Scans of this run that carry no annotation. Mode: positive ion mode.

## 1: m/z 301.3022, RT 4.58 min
peaks = [(240.233,9999),(241.235,2013)]

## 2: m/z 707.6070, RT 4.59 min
peaks = [(240.232,2778),(241.235,561),(262.215,726),(299.302,416),(307.271,2333),(308.274,581),(365.136,503),(365.277,9999),(366.279,1471)]

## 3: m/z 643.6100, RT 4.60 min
peaks = [(109.100,743),(116.055,642),(123.114,709),(154.095,743),(193.101,777),(240.232,9999),(241.235,3513),(263.086,810),(301.286,1250),(315.210,810),(338.118,709),(343.297,5336),(344.294,2095),(349.286,743),(351.213,709),(365.282,1487),(404.277,743),(464.738,743)]

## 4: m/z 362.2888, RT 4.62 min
peaks = [(105.034,7348),(149.028,3164),(163.076,9999),(207.138,1938),(211.013,1938),(231.082,1938),(232.074,2347),(240.239,2245),(250.090,2142),(262.211,1938),(280.191,2041),(291.230,2347),(314.134,2245),(340.913,2347),(341.243,2041),(344.158,2245),(346.134,2347),(347.130,2245)]

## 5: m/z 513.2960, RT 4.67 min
peaks = [(147.076,9999),(191.100,8750),(261.109,8337),(268.084,9999),(269.156,9581),(285.111,9168),(369.194,7919),(381.299,9168),(440.169,8337),(467.196,8750),(475.316,7084),(479.307,5417)]

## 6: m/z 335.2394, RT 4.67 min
peaks = [(106.034,8521),(107.085,7038),(149.060,9999),(150.063,8148),(151.099,7406),(167.082,8889),(193.109,7038),(319.229,7779),(333.198,9631)]

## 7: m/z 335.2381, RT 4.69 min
peaks = [(105.083,4525),(127.112,5714),(131.083,5474),(143.001,4525),(149.056,9999),(150.059,5000),(151.063,4287),(167.072,4762),(191.138,4525),(237.062,4762),(240.231,5000),(255.085,5000),(267.866,7379),(333.208,8574),(333.321,3335)]

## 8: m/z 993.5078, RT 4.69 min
peaks = [(131.085,5348),(141.070,5348),(155.012,4882),(160.120,5348),(271.153,5813),(323.177,5813),(391.216,5113),(429.284,5113),(473.202,9999),(489.145,5113),(539.341,5348),(543.236,6275),(562.528,5348),(689.305,8834),(759.346,5348),(760.346,6044),(905.376,5579),(989.501,5579)]

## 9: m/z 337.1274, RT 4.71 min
peaks = [(155.059,4183),(177.126,3818),(198.108,5089),(199.094,3818),(207.133,4183),(223.085,2908),(247.087,3635),(273.894,3454),(298.278,4910),(299.275,4000),(316.281,3271),(317.211,5272),(332.076,4545),(335.181,9999),(335.219,7453),(335.302,6364)]

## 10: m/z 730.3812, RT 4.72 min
peaks = [(111.041,1477),(113.057,1061),(147.057,985),(155.070,4848),(173.077,1515),(217.107,2008),(219.075,3901),(263.101,1363),(281.113,1099),(299.674,1023),(323.171,1061),(431.251,1061),(433.212,1553),(477.231,1326),(497.212,1704),(713.311,9999),(714.321,4204),(715.328,2121)]

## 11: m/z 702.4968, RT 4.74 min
peaks = [(112.078,993),(116.066,886),(126.096,780),(136.092,886),(147.043,886),(251.256,851),(269.150,922),(278.253,780),(280.263,2800),(288.298,1099),(298.274,2304),(299.279,1205),(316.285,9999),(317.290,5141),(365.136,1028),(410.166,851),(605.029,780),(644.244,815)]

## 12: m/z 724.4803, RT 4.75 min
peaks = [(107.049,792),(131.090,792),(283.080,720),(289.286,828),(312.688,899),(316.280,863),(364.185,863),(381.229,828),(401.204,935),(405.913,792),(409.162,9999),(409.244,756),(410.163,3488),(416.496,971),(417.221,792),(522.634,935),(587.224,1151),(664.126,684)]

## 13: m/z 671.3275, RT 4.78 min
peaks = [(107.069,4614),(189.165,3847),(225.131,3847),(247.174,4421),(301.149,3847),(328.200,3847),(341.923,4807),(357.230,4039),(366.153,3847),(451.238,4039),(482.280,4232),(503.322,3847),(521.195,4614),(523.044,4232),(584.318,3847),(668.413,4232),(669.273,9999),(669.344,4807)]

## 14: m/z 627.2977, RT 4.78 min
peaks = [(105.072,5756),(146.090,7877),(177.052,6365),(185.112,5756),(282.168,5756),(298.203,7877),(307.161,6664),(367.303,6365),(389.201,6365),(399.816,5756),(431.045,6365),(455.191,8481),(469.219,5756),(507.295,6664),(529.355,6060),(576.349,7573),(607.284,9999),(625.246,6664)]

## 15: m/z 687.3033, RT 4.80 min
peaks = [(133.098,6060),(153.090,7577),(173.079,7272),(179.076,8184),(222.137,6365),(232.147,6365),(233.151,6060),(273.141,6060),(305.130,7577),(344.125,7577),(409.265,6060),(416.131,6666),(505.123,8184),(521.721,7879),(522.084,6060),(592.175,9999),(592.347,6060),(685.334,6365)]

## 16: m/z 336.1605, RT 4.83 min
peaks = [(155.064,6173),(187.114,5586),(232.132,7353),(251.097,9999),(257.084,7353),(312.087,6173),(325.128,5586),(333.186,5586)]

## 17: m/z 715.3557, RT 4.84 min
peaks = [(156.016,7406),(267.119,8148),(275.093,7779),(288.295,9999),(289.293,7779),(310.267,7406),(317.314,7779),(332.993,9263),(355.132,8521),(403.094,8889),(406.927,7779),(423.250,8521),(433.158,7406),(437.234,8521),(535.323,8148),(586.343,7406),(589.660,7779),(674.341,7779)]

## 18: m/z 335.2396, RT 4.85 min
peaks = [(125.136,4909),(139.068,3999),(149.059,7088),(149.135,4364),(150.063,9999),(152.107,3637),(165.061,3637),(194.016,4545),(244.117,4545),(279.227,3999),(298.275,3454),(299.275,3818),(316.281,7998),(317.200,4728),(319.183,3999),(333.204,3273)]

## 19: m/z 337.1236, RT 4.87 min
peaks = [(149.097,2794),(151.072,2794),(151.104,3088),(209.074,2794),(236.096,3235),(244.966,3088),(261.176,3235),(291.128,2941),(299.268,3970),(300.142,3676),(301.145,4117),(316.279,4117),(317.285,2941),(319.300,3676),(331.193,3382),(334.301,3970),(335.222,6323),(335.300,9999)]

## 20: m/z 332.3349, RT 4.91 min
peaks = [(101.982,1309),(105.032,2022),(115.074,1488),(122.112,1309),(141.088,1488),(149.059,9999),(150.063,1071),(153.127,1309),(155.109,1428),(162.951,1369),(173.122,1190),(177.004,1190),(209.189,1309),(220.035,1131),(257.201,1250),(270.280,1131),(271.278,1309),(305.119,1190)]

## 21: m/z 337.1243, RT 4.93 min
peaks = [(152.864,3634),(155.974,3333),(172.993,3029),(173.132,2878),(176.077,3029),(195.050,3181),(207.969,3634),(237.123,3938),(255.050,3029),(261.186,3634),(266.174,3485),(275.172,2878),(293.211,2726),(313.096,3333),(327.113,2878),(330.206,2878),(335.180,4847),(335.219,9999)]

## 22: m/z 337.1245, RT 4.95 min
peaks = [(95.087,6500),(107.090,5748),(119.955,5000),(160.990,5501),(161.058,5250),(176.151,5000),(190.117,4749),(238.076,4749),(244.083,4251),(277.131,4749),(303.164,4749),(311.052,5000),(321.165,5000),(331.215,5748),(335.216,9999)]

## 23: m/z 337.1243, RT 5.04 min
peaks = [(145.017,4629),(146.905,3702),(166.957,3702),(178.096,4442),(195.028,4072),(231.061,3517),(297.074,2777),(322.252,3517),(335.220,9999)]

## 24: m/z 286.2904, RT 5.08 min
peaks = [(95.084,498),(109.103,476),(111.114,476),(117.086,433),(131.104,454),(137.131,433),(141.162,519),(173.154,454),(227.161,476),(238.255,1948),(244.257,476),(247.087,476),(250.258,454),(254.054,498),(256.121,476),(267.193,454),(268.263,9999),(269.267,3332)]

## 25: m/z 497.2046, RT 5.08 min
peaks = [(135.118,8845),(157.123,7692),(165.100,9614),(242.102,8461),(292.089,8461),(293.215,7307),(323.016,7307),(328.103,7307),(346.423,8461),(354.166,9999),(400.790,8076),(494.304,5000),(495.334,9230)]

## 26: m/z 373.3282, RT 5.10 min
peaks = [(97.969,560),(109.977,560),(127.090,534),(159.051,534),(197.119,712),(217.119,560),(223.128,483),(246.091,483),(246.216,509),(251.204,534),(254.248,9999),(255.253,2773),(256.250,712),(265.208,483),(272.150,611),(293.937,687),(294.930,483),(371.292,814)]

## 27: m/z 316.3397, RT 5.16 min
peaks = [(91.053,2164),(105.035,1940),(106.084,1567),(131.090,1492),(143.044,1492),(149.058,9999),(166.108,1790),(193.167,1641),(199.072,1567),(202.108,1716),(203.183,1492),(204.105,1716),(248.169,1417),(256.937,2685),(265.215,1567),(270.283,1492),(279.233,2536),(300.289,2313)]

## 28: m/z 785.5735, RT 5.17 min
peaks = [(268.264,9999),(269.267,1771),(371.328,5234),(372.330,1809)]

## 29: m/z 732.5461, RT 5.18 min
peaks = [(120.086,781),(135.083,937),(191.015,781),(238.263,898),(267.112,820),(282.275,1601),(307.116,937),(316.321,9726),(317.327,1211),(318.301,9999),(319.187,781),(319.306,5117),(391.232,781),(415.209,2187),(437.192,1172),(459.195,976),(501.282,820),(516.801,859)]

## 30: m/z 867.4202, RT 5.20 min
peaks = [(437.196,428),(449.254,886),(453.167,9999),(454.169,2644),(455.169,1415)]

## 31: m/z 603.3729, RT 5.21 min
peaks = [(125.095,478),(171.101,660),(189.113,776),(227.128,6933),(228.131,1488),(379.217,478),(397.221,4838),(398.224,1941),(399.230,660),(415.232,9999),(416.237,2756),(549.304,854),(550.313,685),(567.316,4917),(568.318,1784),(585.327,5253),(586.329,1242),(587.327,776)]

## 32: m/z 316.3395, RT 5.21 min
peaks = [(93.067,1779),(105.032,3388),(106.085,3559),(109.099,2287),(135.011,1610),(149.062,9999),(149.128,2118),(150.061,1779),(165.092,1610),(193.164,1610),(219.101,2118),(225.053,1694),(261.205,1610),(278.221,2966),(279.232,1610),(296.222,1694),(298.300,2795),(314.317,2456)]

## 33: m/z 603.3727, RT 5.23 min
peaks = [(153.093,789),(227.128,5131),(379.210,1020),(393.311,822),(397.221,5922),(398.223,1776),(399.236,888),(415.232,9999),(416.239,2597),(417.239,888),(438.199,822),(540.996,855),(567.319,3222),(568.322,1415),(569.315,2007),(585.328,3420),(586.326,1184),(587.346,921)]

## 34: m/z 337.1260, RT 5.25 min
peaks = [(136.067,1004),(141.957,1004),(195.100,909),(201.057,1100),(219.207,1148),(235.131,957),(251.072,909),(259.165,1244),(276.202,909),(277.214,1435),(284.108,1196),(299.299,1148),(303.857,1100),(312.171,1004),(314.043,1052),(317.211,1100),(335.184,1914),(335.218,9999)]

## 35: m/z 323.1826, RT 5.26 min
peaks = [(131.051,859),(137.133,721),(144.064,825),(161.068,825),(165.128,859),(176.082,1409),(199.069,756),(204.116,756),(248.053,790),(264.202,893),(266.255,756),(269.117,859),(285.279,2544),(290.284,756),(303.284,1134),(308.293,962),(321.109,9999),(321.206,2885)]

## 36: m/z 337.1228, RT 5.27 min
peaks = [(113.970,6055),(117.002,5000),(149.058,5000),(149.094,5000),(154.127,5000),(203.070,5000),(230.089,5000),(273.151,6841),(295.145,5528),(335.221,9999)]

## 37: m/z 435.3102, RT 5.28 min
peaks = [(113.972,4877),(119.083,7558),(135.080,5854),(140.038,4877),(173.077,4633),(183.081,4877),(184.026,4877),(249.125,5854),(263.163,4877),(317.257,4877),(338.659,4877),(416.204,9999),(417.302,6342),(423.340,5366),(424.195,4877),(433.160,3171),(433.276,4145)]

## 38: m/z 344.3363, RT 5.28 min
peaks = [(93.066,743),(105.033,1376),(107.038,929),(121.112,892),(125.091,818),(137.024,818),(137.131,818),(147.079,855),(163.075,9999),(164.075,1933),(185.109,743),(202.105,818),(264.273,818),(278.285,3383),(291.237,929),(308.294,5834),(309.299,2676),(311.216,743)]

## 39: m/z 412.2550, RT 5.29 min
peaks = [(91.052,545),(95.082,545),(101.062,545),(105.073,572),(107.085,1117),(117.070,518),(119.085,9999),(135.081,1254),(146.994,599),(147.064,872),(160.120,572),(177.090,2751),(178.093,709),(273.167,709),(281.136,790),(295.155,545),(339.182,599),(350.237,572)]

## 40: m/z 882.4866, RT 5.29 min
peaks = [(111.043,2923),(155.070,9999),(156.073,850),(173.081,2072),(174.088,520),(217.108,2094),(865.407,3918),(866.410,1689),(867.418,525)]

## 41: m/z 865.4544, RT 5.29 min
peaks = [(111.044,3128),(111.081,482),(127.075,845),(155.070,9999),(156.072,1100),(173.081,2245),(199.101,418),(217.107,2417),(218.110,618),(261.136,809),(327.140,427),(389.184,673),(433.203,491),(821.386,1000),(822.401,527)]

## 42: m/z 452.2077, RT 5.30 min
peaks = [(97.866,1579),(137.056,1403),(155.068,8010),(172.053,1403),(181.062,1521),(251.081,6781),(252.083,2455),(255.053,2397),(261.096,1461),(273.065,9999),(274.067,1813),(275.089,1403),(327.154,1813),(361.116,3975),(424.206,1461),(442.228,2047),(444.197,4736),(444.702,2163)]

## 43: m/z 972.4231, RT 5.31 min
peaks = [(111.081,735),(125.098,698),(133.062,919),(136.122,809),(155.071,698),(159.080,845),(345.162,698),(361.137,735),(365.130,735),(453.102,735),(481.171,735),(541.625,698),(545.247,698),(663.219,698),(671.205,772),(887.388,9999),(888.402,3713),(889.391,2206)]

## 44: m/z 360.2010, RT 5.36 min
peaks = [(105.033,2071),(142.078,601),(163.076,9999),(164.078,1021),(201.150,781),(203.138,691),(217.142,630),(325.198,540),(339.988,571),(341.100,601),(343.135,540)]

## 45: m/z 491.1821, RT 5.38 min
peaks = [(105.033,879),(149.060,1415),(334.097,9999),(335.099,1160),(371.081,657),(475.108,1622),(476.111,435)]

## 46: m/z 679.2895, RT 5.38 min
peaks = [(141.976,912),(150.064,1167),(159.088,985),(175.068,803),(175.107,803),(177.091,803),(265.850,876),(291.196,876),(334.086,876),(337.105,6899),(338.103,1460),(365.136,9999),(366.139,2153),(457.242,876),(461.456,803),(511.036,839),(645.304,949),(676.299,839)]

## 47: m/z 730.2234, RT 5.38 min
peaks = [(149.059,3464),(160.995,643),(178.999,754),(197.013,838),(215.021,1396),(216.022,1564),(337.104,950),(338.107,670),(371.077,950),(416.066,5952),(416.325,670),(417.071,1537),(419.242,1145),(434.078,9999),(435.079,2038),(488.992,726),(524.682,782),(531.764,643)]

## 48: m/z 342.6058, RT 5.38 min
peaks = [(105.034,9999),(149.060,7498),(150.062,1536),(150.983,2198),(163.075,4668),(164.075,1144),(164.998,1175),(208.971,1144),(220.991,1416),(232.995,1536),(239.003,1355),(265.012,1627),(267.016,1416),(269.014,1475),(283.027,2048),(285.026,1627),(340.112,2048),(341.086,1295)]

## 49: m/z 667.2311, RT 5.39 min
peaks = [(353.079,9999),(354.082,2035),(355.076,1387)]

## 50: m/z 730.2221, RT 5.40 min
peaks = [(105.034,2093),(149.060,5737),(179.001,2673),(197.014,853),(206.030,892),(210.136,969),(215.021,2441),(250.058,892),(295.026,853),(332.257,969),(337.105,1047),(416.065,7245),(417.068,1744),(420.070,930),(434.074,9999),(435.077,1666),(490.206,930),(667.312,892)]

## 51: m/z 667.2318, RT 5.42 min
peaks = [(105.073,1003),(160.075,781),(160.995,818),(243.155,892),(244.173,781),(261.112,818),(267.011,818),(337.107,1376),(343.255,818),(349.285,781),(351.121,1784),(352.682,781),(353.079,9999),(354.081,1747),(355.081,1450),(367.291,892),(437.654,892),(516.973,929)]

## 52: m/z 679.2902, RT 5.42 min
peaks = [(131.083,767),(143.949,697),(149.058,801),(164.077,767),(193.156,732),(199.123,836),(215.984,1011),(228.133,801),(237.129,732),(256.010,801),(261.029,732),(337.104,6269),(338.109,1847),(365.137,9999),(366.140,3762),(367.145,1080),(510.740,836),(520.233,732)]

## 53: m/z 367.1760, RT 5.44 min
peaks = [(109.064,657),(135.085,687),(147.115,567),(151.050,657),(175.157,657),(185.131,597),(186.006,865),(205.117,597),(217.095,687),(231.142,687),(235.088,567),(245.193,776),(248.918,657),(293.177,567),(335.097,627),(338.216,627),(365.134,9999),(365.228,1999)]

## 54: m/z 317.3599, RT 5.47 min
peaks = [(99.079,531),(105.035,1940),(106.037,785),(115.059,554),(125.127,508),(141.959,716),(149.059,9999),(150.063,1616),(155.105,854),(159.966,785),(167.150,577),(169.034,577),(197.150,485),(223.095,508),(245.224,1177),(281.242,923),(299.262,762),(300.111,508)]

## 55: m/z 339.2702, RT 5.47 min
peaks = [(95.085,470),(113.968,439),(141.958,1128),(153.018,423),(337.104,9999),(337.228,627)]

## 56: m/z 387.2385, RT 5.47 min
peaks = [(107.049,656),(133.064,535),(135.083,967),(136.918,553),(145.064,933),(147.080,950),(173.095,1795),(174.098,777),(175.107,622),(191.106,9999),(192.107,1899),(193.105,691),(237.149,4628),(238.153,933),(282.277,1122),(305.113,518),(323.121,984),(341.129,829)]

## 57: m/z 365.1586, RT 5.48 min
peaks = [(95.087,3378),(133.101,3242),(136.922,2973),(147.047,2568),(169.122,2973),(173.095,2837),(197.108,2837),(213.162,2704),(275.202,2837),(293.201,3109),(307.280,3109),(313.215,2837),(323.177,2704),(341.129,9999),(343.178,2837),(348.216,3242),(359.137,4594),(363.176,2704)]

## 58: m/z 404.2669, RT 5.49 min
peaks = [(107.049,1160),(135.079,2993),(161.099,550),(163.077,962),(173.093,931),(181.045,428),(191.107,9999),(192.108,1099),(211.930,1023),(237.148,7787),(238.153,1435),(241.116,550),(382.155,412),(400.121,428)]

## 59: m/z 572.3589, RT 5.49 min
peaks = [(109.097,918),(120.956,1766),(134.098,671),(155.141,707),(158.069,671),(227.126,707),(230.155,848),(243.199,671),(258.280,848),(261.112,813),(283.155,848),(289.145,9999),(289.215,778),(290.146,565),(368.309,671),(441.259,742),(533.282,707),(541.352,1378)]

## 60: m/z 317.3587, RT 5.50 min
peaks = [(105.033,2534),(106.038,890),(125.096,845),(141.179,548),(149.059,9999),(150.066,2237),(156.023,525),(184.139,548),(191.013,525),(193.081,548),(207.045,731),(220.138,502),(221.192,479),(223.069,936),(224.058,548),(225.041,1416),(279.233,822),(300.259,502)]

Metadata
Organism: Homo sapiens
MS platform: maXis
Preparation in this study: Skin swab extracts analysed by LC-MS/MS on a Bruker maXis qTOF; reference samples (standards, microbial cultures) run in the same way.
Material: skin swab
Project: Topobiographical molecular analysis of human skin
